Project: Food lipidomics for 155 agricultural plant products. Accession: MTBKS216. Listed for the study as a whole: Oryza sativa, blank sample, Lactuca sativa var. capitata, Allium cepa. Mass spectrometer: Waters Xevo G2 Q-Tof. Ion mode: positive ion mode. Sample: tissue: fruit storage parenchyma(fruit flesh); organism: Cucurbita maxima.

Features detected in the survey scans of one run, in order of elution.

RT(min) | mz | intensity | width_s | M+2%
9.16 | 776.607 | 3.0e2 | 2 | -
9.16 | 716.523 | 2.9e2 | 3 | -
9.16 | 1020.920 | 2.6e2 | 4 | -
9.16 | 979.877 | 7.2e2 | 4 | -
9.16 | 147.933 | 6.5e2 | 3 | -
9.16 | 707.641 | 5.9e2 | 2 | -
9.16 | 756.554 | 3.0e2 | 3 | -
9.17 | 987.814 | 3.3e2 | 3 | -
9.17 | 693.429 | 3.2e2 | 2 | -
9.17 | 1079.862 | 2.5e2 | 3 | -
9.18 | 978.860 | 8.4e2 | 6 | -
9.18 | 147.930 | 7.1e2 | 2 | -
9.18 | 1078.889 | 4.0e2 | 1 | -
9.18 | 167.038 | 3.9e2 | 3 | -
9.18 | 871.577 | 2.4e2 | 9 | -
9.18 | 1031.818 | 4.6e2 | 2 | -
9.18 | 891.815 | 4.2e2 | 3 | -
9.18 | 251.129 | 3.5e2 | 3 | -
9.18 | 395.367 | 5.3e2 | 4 | -
9.18 | 675.608 | 3.3e2 | 6 | -
9.18 | 890.793 | 3.1e2 | 2 | -
9.19 | 1060.882 | 6.3e2 | 3 | -
9.19 | 171.148 | 5.8e2 | 2 | -
9.19 | 693.451 | 4.4e2 | 3 | -
9.19 | 710.450 | 2.4e2 | 2 | -
9.19 | 690.503 | 5.9e2 | 8 | -
9.19 | 713.498 | 3.4e2 | 8 | -
9.19 | 758.579 | 3.4e2 | 2 | -
9.19 | 574.480 | 2.4e2 | 5 | -
9.19 | 130.050 | 2.4e2 | 3 | -
9.19 | 1008.901 | 2.3e2 | 1 | -
9.20 | 167.034 | 7.7e2 | 2 | -
9.20 | 1004.840 | 5.0e2 | 2 | -
9.20 | 712.493 | 4.6e2 | 1 | -
9.20 | 338.343 | 3.4e2 | 2 | -
9.20 | 1032.864 | 3.4e2 | 3 | -
9.20 | 781.494 | 2.5e2 | 3 | -
9.20 | 689.496 | 4.6e2 | 5 | -
9.20 | 695.454 | 3.3e2 | 4 | -
9.20 | 987.825 | 2.9e2 | 1 | -
9.21 | 188.957 | 9.3e2 | 5 | -
9.21 | 852.795 | 9.2e2 | 8 | -
9.21 | 1007.885 | 5.7e2 | 2 | -
9.21 | 1032.821 | 4.4e2 | 2 | -
9.21 | 573.484 | 3.5e2 | 1 | -
9.21 | 1074.844 | 3.2e2 | 2 | -
9.21 | 1033.837 | 4.9e2 | 2 | -
9.21 | 1052.864 | 2.8e2 | 3 | -
9.21 | 978.823 | 2.6e2 | 2 | -
9.22 | 853.787 | 5.5e2 | 1 | -
9.22 | 1005.844 | 5.0e2 | 2 | -
9.22 | 1075.884 | 3.9e2 | 1 | -
9.22 | 706.632 | 3.7e2 | 1 | -
9.22 | 1008.850 | 3.4e2 | 2 | -
9.22 | 1031.841 | 5.6e2 | 5 | -
9.22 | 1048.880 | 5.1e2 | 3 | -
9.22 | 968.852 | 4.9e2 | 3 | -
9.22 | 917.834 | 3.4e2 | 3 | -
9.22 | 694.460 | 3.0e2 | 1 | -
9.22 | 758.566 | 4.5e2 | 2 | -
9.22 | 1108.916 | 3.5e2 | 2 | -
9.22 | 793.590 | 2.4e2 | 5 | -
9.23 | 188.959 | 9.9e2 | 2 | -
9.23 | 1052.850 | 6.6e2 | 2 | -
9.23 | 890.813 | 3.2e2 | 1 | -
9.23 | 1036.863 | 3.8e2 | 2 | -
9.23 | 880.798 | 3.4e2 | 1 | -
9.23 | 715.424 | 3.0e2 | 2 | -
9.23 | 994.780 | 2.7e2 | 1 | -
9.24 | 170.131 | 8.6e2 | 2 | -
9.24 | 853.807 | 8.3e2 | 3 | -
9.24 | 1004.817 | 6.8e2 | 5 | -
9.24 | 712.502 | 4.9e2 | 4 | -
9.24 | 775.601 | 4.2e2 | 1 | -
9.24 | 694.444 | 4.1e2 | 5 | -
9.24 | 880.840 | 3.4e2 | 2 | -
9.24 | 757.574 | 2.6e2 | 2 | -
9.24 | 1003.821 | 5.1e2 | 4 | -
9.24 | 1078.885 | 4.6e2 | 2 | -
9.24 | 1066.886 | 3.9e2 | 2 | -
9.24 | 780.542 | 3.1e2 | 3 | -
9.24 | 711.499 | 2.8e2 | 4 | -
9.24 | 1047.828 | 2.7e2 | 4 | -
9.24 | 695.462 | 2.6e2 | 1 | -
9.24 | 712.483 | 2.4e2 | 2 | -
9.25 | 996.882 | 5.7e2 | 2 | -
9.25 | 883.763 | 4.4e2 | 4 | -
9.25 | 536.437 | 3.2e2 | 2 | -
9.25 | 1051.847 | 9.6e2 | 2 | -
9.25 | 987.808 | 6.0e2 | 4 | -
9.25 | 675.608 | 2.7e2 | 3 | -
9.25 | 693.647 | 2.6e2 | 2 | -
9.25 | 338.341 | 2.4e2 | 3 | -
9.26 | 190.957 | 9.8e2 | 7 | -
9.26 | 920.871 | 4.4e2 | 3 | -
9.26 | 884.779 | 3.3e2 | 4 | -
9.26 | 899.739 | 2.6e2 | 4 | -
9.26 | 1037.835 | 2.5e2 | 2 | -
9.26 | 129.103 | 7.1e2 | 2 | -
9.26 | 279.157 | 4.6e2 | 4 | -
9.26 | 1034.845 | 3.1e2 | 5 | -
9.26 | 671.467 | 3.0e2 | 5 | -
9.27 | 693.431 | 2.7e2 | 2 | -
9.27 | 997.908 | 2.4e2 | 2 | -
9.28 | 149.024 | 1.0e3 | 7 | -
9.28 | 171.149 | 5.2e2 | 5 | -
9.28 | 852.806 | 3.4e2 | 2 | -
9.28 | 695.453 | 3.2e2 | 2 | -
9.28 | 1052.865 | 3.2e2 | 2 | -
9.28 | 1047.846 | 3.0e2 | 2 | -
9.28 | 167.028 | 9.4e2 | 2 | -
9.28 | 956.854 | 7.1e2 | 2 | -
9.28 | 759.602 | 4.3e2 | 2 | -
9.28 | 881.837 | 3.3e2 | 5 | -
9.28 | 158.157 | 3.1e2 | 2 | -
9.28 | 671.436 | 2.5e2 | 2 | -
9.29 | 690.506 | 9.0e2 | 3 | -
9.29 | 920.845 | 8.1e2 | 4 | -
9.29 | 170.122 | 6.7e2 | 3 | -
9.29 | 689.494 | 5.8e2 | 2 | -
9.29 | 1076.906 | 5.5e2 | 4 | -
9.29 | 1020.793 | 5.4e2 | 5 | -
9.29 | 756.547 | 2.8e2 | 2 | -
9.29 | 995.877 | 5.9e2 | 2 | -
9.29 | 883.772 | 3.9e2 | 2 | -
9.29 | 714.502 | 3.4e2 | 2 | -
9.29 | 1036.825 | 3.3e2 | 5 | -
9.29 | 693.443 | 3.2e2 | 2 | -
9.29 | 537.425 | 3.2e2 | 2 | -
9.29 | 994.899 | 2.9e2 | 2 | -
9.30 | 427.380 | 3.2e2 | 3 | -
9.30 | 1005.814 | 2.7e2 | 5 | -
9.30 | 720.666 | 6.5e2 | 2 | -
9.30 | 715.435 | 2.6e2 | 2 | -
9.30 | 783.510 | 2.4e2 | 2 | -
9.30 | 919.831 | 9.9e2 | 2 | -
9.30 | 190.962 | 6.2e2 | 1 | -
9.30 | 775.616 | 3.3e2 | 1 | -
9.30 | 1107.929 | 3.2e2 | 3 | -
9.30 | 111.115 | 2.5e2 | 2 | -
9.30 | 959.805 | 2.5e2 | 2 | -
9.31 | 149.932 | 1.0e3 | 7 | -
9.31 | 710.466 | 9.4e2 | 3 | -
9.31 | 758.542 | 8.4e2 | 1 | -
9.31 | 712.482 | 6.3e2 | 10 | -
9.31 | 917.859 | 5.6e2 | 2 | -
9.31 | 1066.869 | 2.9e2 | 5 | -
9.31 | 957.853 | 2.9e2 | 3 | -
9.31 | 392.292 | 5.3e2 | 5 | -
9.31 | 693.458 | 3.6e2 | 2 | -
9.31 | 1077.894 | 3.3e2 | 3 | -
9.31 | 573.494 | 2.7e2 | 4 | -
9.32 | 338.342 | 3.1e2 | 2 | -
9.32 | 758.562 | 2.8e2 | 2 | -
9.32 | 169.132 | 2.5e2 | 2 | -
9.32 | 945.864 | 6.2e2 | 2 | -
9.32 | 1052.862 | 5.1e2 | 3 | -
9.32 | 712.494 | 4.7e2 | 2 | -
9.32 | 909.788 | 3.7e2 | 3 | -
9.33 | 762.626 | 8.0e2 | 6 | -
9.33 | 1020.819 | 5.5e2 | 2 | -
9.33 | 1075.831 | 5.2e2 | 2 | -
9.33 | 883.784 | 3.1e2 | 2 | -
9.33 | 695.461 | 5.2e2 | 1 | -
9.33 | 1003.809 | 3.9e2 | 1 | -
9.33 | 130.052 | 3.7e2 | 2 | -
9.33 | 735.695 | 2.7e2 | 3 | -
9.33 | 690.499 | 7.0e2 | 9 | -
9.33 | 199.169 | 4.7e2 | 2 | -
9.33 | 1371.248 | 2.5e2 | 2 | -
9.33 | 1059.870 | 2.4e2 | 4 | -
9.34 | 945.850 | 5.6e2 | 2 | -
9.34 | 988.824 | 4.9e2 | 1 | -
9.34 | 1035.844 | 3.6e2 | 6 | -
9.34 | 715.428 | 2.8e2 | 5 | -
9.34 | 190.957 | 8.5e2 | 3 | -
9.34 | 678.614 | 5.8e2 | 2 | -
9.34 | 942.864 | 5.5e2 | 2 | -
9.34 | 867.807 | 5.5e2 | 2 | -
9.34 | 1075.866 | 4.9e2 | 3 | -
9.34 | 1107.910 | 4.4e2 | 6 | -
9.34 | 785.529 | 3.1e2 | 3 | -
9.34 | 398.385 | 3.0e2 | 4 | -
9.35 | 946.872 | 5.6e2 | 3 | -
9.35 | 1004.838 | 3.6e2 | 2 | -
9.35 | 720.670 | 3.5e2 | 1 | -
9.35 | 671.467 | 3.0e2 | 3 | -
9.35 | 736.687 | 2.5e2 | 1 | -
9.35 | 691.517 | 2.4e2 | 2 | -
9.35 | 677.626 | 9.8e2 | 6 | -
9.35 | 763.638 | 5.7e2 | 6 | -
9.35 | 946.855 | 5.7e2 | 4 | -
9.35 | 1020.812 | 4.9e2 | 4 | -
9.35 | 573.493 | 4.0e2 | 7 | -
9.35 | 1036.811 | 3.2e2 | 2 | -
9.36 | 149.023 | 1.1e3 | 18 | -
9.36 | 1060.857 | 5.7e2 | 4 | -
9.36 | 1077.874 | 4.3e2 | 2 | -
9.36 | 717.441 | 4.3e2 | 2 | -
9.36 | 909.803 | 2.8e2 | 1 | -
9.36 | 129.104 | 2.3e2 | 1 | -
9.36 | 818.777 | 6.3e2 | 2 | -
9.36 | 279.160 | 4.2e2 | 3 | -
9.36 | 714.514 | 3.9e2 | 2 | -
9.36 | 993.790 | 2.9e2 | 4 | -
9.37 | 190.960 | 7.9e2 | 3 | -
9.37 | 762.635 | 8.2e2 | 3 | -
9.37 | 942.843 | 6.0e2 | 3 | -
9.37 | 209.084 | 3.9e2 | 1 | -
9.37 | 917.843 | 3.1e2 | 1 | -
9.37 | 695.475 | 3.1e2 | 2 | -
9.37 | 1003.799 | 2.4e2 | 2 | -
9.37 | 783.535 | 4.9e2 | 2 | -
9.37 | 1047.839 | 3.9e2 | 2 | -
9.37 | 241.199 | 3.7e2 | 2 | -
9.37 | 1078.886 | 3.0e2 | 5 | -
9.37 | 1066.848 | 2.5e2 | 2 | -
9.38 | 710.482 | 9.3e2 | 5 | -
9.38 | 907.848 | 4.0e2 | 2 | -
9.38 | 944.857 | 4.0e2 | 2 | -
9.38 | 545.510 | 3.8e2 | 1 | -
9.38 | 671.460 | 3.5e2 | 4 | -
9.38 | 1032.810 | 2.6e2 | 2 | -
9.39 | 397.374 | 9.0e2 | 3 | -
9.39 | 1075.885 | 8.3e2 | 2 | -
9.39 | 149.020 | 4.8e2 | 5 | -
9.39 | 756.539 | 4.5e2 | 3 | -
9.39 | 1035.867 | 2.4e2 | 2 | -
9.40 | 1107.935 | 7.9e2 | 4 | -
9.40 | 693.438 | 5.8e2 | 4 | -
9.40 | 714.501 | 3.9e2 | 4 | -
9.40 | 866.814 | 3.5e2 | 8 | -
9.41 | 147.926 | 5.0e2 | 3 | -
9.41 | 1023.818 | 4.2e2 | 6 | -
9.41 | 198.158 | 3.1e2 | 4 | -
9.41 | 251.125 | 2.9e2 | 2 | -
9.42 | 689.483 | 6.3e2 | 8 | -
9.42 | 711.489 | 4.2e2 | 4 | -
9.42 | 775.612 | 4.1e2 | 3 | -
9.42 | 1023.867 | 3.5e2 | 9 | -
9.42 | 1079.906 | 3.5e2 | 4 | -
9.42 | 207.156 | 3.1e2 | 6 | -
9.42 | 932.881 | 2.7e2 | 4 | -
9.42 | 1074.863 | 5.1e2 | 8 | -
9.42 | 129.102 | 2.6e2 | 4 | -
9.43 | 758.569 | 3.0e2 | 12 | -
9.43 | 1108.908 | 2.5e2 | 4 | -
9.44 | 990.945 | 7.8e2 | 6 | -
9.44 | 1108.931 | 4.7e2 | 4 | -
9.45 | 931.858 | 6.6e2 | 8 | -
9.45 | 793.612 | 3.0e2 | 4 | -
9.46 | 688.472 | 7.2e2 | 6 | -
9.46 | 693.446 | 5.8e2 | 4 | -
9.46 | 671.466 | 5.4e2 | 2 | -
9.46 | 573.477 | 2.9e2 | 6 | -
9.46 | 1080.816 | 2.4e2 | 2 | -
9.48 | 689.500 | 4.5e2 | 3 | -
9.48 | 804.651 | 3.3e2 | 7 | -
9.48 | 1047.866 | 3.0e2 | 5 | -
9.49 | 1022.783 | 5.0e2 | 2 | -
9.49 | 971.883 | 2.6e2 | 4 | -
9.50 | 690.523 | 3.0e2 | 4 | -
9.50 | 1009.896 | 2.6e2 | 5 | -
9.50 | 860.793 | 2.4e2 | 4 | -
9.51 | 545.528 | 6.4e2 | 3 | -
9.51 | 892.810 | 5.8e2 | 3 | -
9.51 | 392.292 | 5.4e2 | 4 | -
9.51 | 1062.820 | 5.4e2 | 4 | -
9.51 | 821.645 | 3.7e2 | 6 | -
9.51 | 167.038 | 3.5e2 | 4 | -
9.51 | 711.481 | 3.2e2 | 6 | -
9.51 | 171.138 | 2.6e2 | 5 | -
9.52 | 546.511 | 6.6e2 | 4 | -
9.52 | 1053.854 | 5.9e2 | 7 | -
9.52 | 1074.881 | 3.4e2 | 2 | -
9.53 | 1021.840 | 9.9e2 | 5 | -
9.53 | 545.514 | 8.0e2 | 7 | -
9.54 | 971.863 | 4.9e2 | 6 | -
9.54 | 694.444 | 4.0e2 | 4 | -
9.55 | 693.463 | 3.7e2 | 7 | -
9.55 | 149.935 | 3.3e2 | 4 | -
9.56 | 971.903 | 3.9e2 | 4 | -
9.57 | 689.485 | 5.4e2 | 3 | -
9.57 | 715.442 | 2.9e2 | 4 | -
9.58 | 690.477 | 4.0e2 | 2 | -
9.59 | 932.866 | 5.6e2 | 4 | -
9.59 | 712.484 | 5.0e2 | 6 | -
9.60 | 1006.894 | 8.6e2 | 3 | -
9.60 | 1076.873 | 8.6e2 | 6 | -
9.60 | 167.039 | 3.9e2 | 1 | -
9.60 | 209.079 | 3.7e2 | 2 | -
9.60 | 695.449 | 3.1e2 | 7 | -
9.60 | 575.496 | 2.5e2 | 3 | -
9.60 | 129.103 | 4.6e2 | 6 | -
9.61 | 1061.843 | 6.0e2 | 1 | -
9.61 | 1077.911 | 5.5e2 | 1 | -
9.61 | 118.085 | 4.0e2 | 2 | -
9.61 | 918.868 | 2.7e2 | 2 | -
9.61 | 764.658 | 2.4e2 | 2 | -
9.61 | 139.122 | 3.7e2 | 5 | -
9.61 | 756.551 | 2.9e2 | 2 | -
9.62 | 149.932 | 9.9e2 | 6 | -
9.62 | 1033.855 | 7.5e2 | 2 | -
9.62 | 536.436 | 2.8e2 | 1 | -
9.62 | 1007.906 | 5.8e2 | 4 | -
9.62 | 1005.824 | 2.6e2 | 4 | -
9.62 | 265.142 | 2.5e2 | 1 | -
9.62 | 759.603 | 2.5e2 | 4 | -
9.62 | 1022.853 | 6.6e2 | 6 | -
9.62 | 1016.855 | 4.0e2 | 2 | -
9.62 | 167.032 | 3.7e2 | 2 | -
9.62 | 1023.826 | 3.2e2 | 1 | -
9.62 | 714.496 | 3.1e2 | 2 | -
9.62 | 760.599 | 2.6e2 | 2 | -
9.63 | 762.638 | 7.1e2 | 3 | -
9.63 | 190.958 | 7.5e2 | 5 | -
9.63 | 689.501 | 6.2e2 | 3 | -
9.63 | 279.088 | 3.5e2 | 2 | -
9.63 | 880.855 | 2.4e2 | 2 | -
9.64 | 763.633 | 7.8e2 | 2 | -
9.64 | 1061.884 | 4.4e2 | 1 | -
9.64 | 711.479 | 2.3e2 | 5 | -
9.64 | 997.867 | 2.6e2 | 2 | -
9.64 | 241.206 | 2.3e2 | 3 | -
9.65 | 918.851 | 7.1e2 | 2 | 25
9.65 | 762.655 | 5.9e2 | 2 | -
9.65 | 1075.874 | 5.8e2 | 2 | -
9.65 | 714.515 | 3.5e2 | 2 | -
9.65 | 1059.855 | 2.7e2 | 3 | -
9.65 | 392.292 | 8.5e2 | 1 | -
9.65 | 977.797 | 7.2e2 | 3 | -
9.65 | 573.482 | 4.1e2 | 2 | -
9.65 | 1079.860 | 5.0e2 | 1 | -
9.65 | 1006.885 | 3.5e2 | 2 | -
9.65 | 1003.803 | 3.2e2 | 2 | -
9.65 | 139.126 | 2.7e2 | 2 | -
9.66 | 1063.876 | 3.5e2 | 4 | -
9.66 | 756.542 | 3.4e2 | 3 | -
9.66 | 695.462 | 2.5e2 | 3 | -
9.66 | 758.563 | 4.0e2 | 3 | -
9.67 | 712.497 | 4.8e2 | 4 | -
9.67 | 1004.842 | 3.4e2 | 2 | -
9.67 | 207.152 | 3.1e2 | 2 | -
9.67 | 1079.878 | 2.6e2 | 3 | -
9.67 | 427.384 | 2.5e2 | 2 | -
9.67 | 149.930 | 9.9e2 | 6 | -
9.67 | 693.438 | 4.3e2 | 3 | -
9.68 | 712.466 | 5.6e2 | 1 | -
9.68 | 671.470 | 4.6e2 | 2 | -
9.68 | 694.451 | 3.4e2 | 1 | -
9.68 | 1104.893 | 2.8e2 | 3 | -
9.68 | 171.153 | 4.4e2 | 3 | -
9.68 | 279.161 | 4.3e2 | 2 | -
9.68 | 1079.914 | 3.3e2 | 2 | -
9.69 | 977.787 | 8.3e2 | 2 | -
9.69 | 1015.825 | 4.5e2 | 1 | -
9.69 | 978.804 | 6.0e2 | 4 | -
9.69 | 880.830 | 4.8e2 | 4 | -
9.69 | 1075.884 | 4.0e2 | 1 | -
9.69 | 918.824 | 3.2e2 | 3 | -
9.69 | 1060.847 | 2.7e2 | 1 | -
9.69 | 413.265 | 2.5e2 | 2 | -
9.70 | 710.469 | 8.9e2 | 3 | -
9.70 | 994.865 | 6.0e2 | 3 | -
9.70 | 338.337 | 5.3e2 | 3 | -
9.70 | 908.826 | 4.0e2 | 1 | -
9.70 | 1032.846 | 3.9e2 | 2 | -
9.70 | 717.449 | 2.7e2 | 1 | -
9.70 | 573.488 | 4.4e2 | 2 | -
9.70 | 1035.893 | 3.6e2 | 3 | -
9.70 | 907.860 | 3.0e2 | 1 | -
9.70 | 964.875 | 2.5e2 | 2 | -
9.71 | 977.807 | 6.9e2 | 2 | -
9.71 | 1052.876 | 6.3e2 | 2 | -
9.71 | 944.858 | 4.6e2 | 1 | -
9.71 | 130.050 | 3.8e2 | 2 | -
9.71 | 712.486 | 7.0e2 | 2 | -
9.71 | 994.892 | 6.4e2 | 2 | 43
9.71 | 241.198 | 2.5e2 | 2 | -
9.72 | 982.868 | 7.3e2 | 2 | -
9.72 | 881.832 | 4.1e2 | 4 | -
9.72 | 1031.809 | 2.5e2 | 3 | -
9.72 | 1078.888 | 1.0e3 | 4 | -
9.72 | 976.781 | 2.4e2 | 3 | -
9.72 | 908.846 | 5.8e2 | 2 | -
9.72 | 1015.844 | 4.6e2 | 3 | -
9.72 | 758.567 | 3.1e2 | 8 | -
9.72 | 536.439 | 2.7e2 | 2 | -
9.73 | 311.260 | 4.1e2 | 4 | -
9.73 | 695.451 | 2.9e2 | 5 | -
9.73 | 762.628 | 4.1e2 | 4 | -
9.73 | 977.769 | 3.4e2 | 2 | -
9.74 | 710.480 | 6.0e2 | 5 | -
9.74 | 978.816 | 4.5e2 | 1 | -
9.74 | 153.127 | 3.7e2 | 2 | -
9.74 | 170.126 | 9.1e2 | 2 | -
9.74 | 690.487 | 8.2e2 | 3 | -
9.74 | 717.457 | 3.8e2 | 2 | -
9.75 | 762.617 | 4.7e2 | 3 | -
9.75 | 207.157 | 3.2e2 | 2 | -
